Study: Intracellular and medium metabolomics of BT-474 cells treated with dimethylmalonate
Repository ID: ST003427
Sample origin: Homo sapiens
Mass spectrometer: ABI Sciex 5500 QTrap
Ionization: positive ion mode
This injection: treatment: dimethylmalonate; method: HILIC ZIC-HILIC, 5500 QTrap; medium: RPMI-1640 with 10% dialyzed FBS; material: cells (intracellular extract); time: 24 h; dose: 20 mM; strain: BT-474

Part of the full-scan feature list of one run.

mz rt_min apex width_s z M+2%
456.800 4.30 5.8e2 8 - -
86.096 4.42 1.1e7 31 - -
69.070 4.42 1.1e7 18 - -
456.800 4.53 6.4e2 3 - -
122.027 6.17 1.7e5 17 - -
90.055 6.33 7.8e6 18 - -
90.055 6.72 7.1e5 11 - -
122.027 6.82 8.5e4 19 - -
76.039 6.92 3.3e6 11 - -
60.080 9.74 5.0e6 25 - -
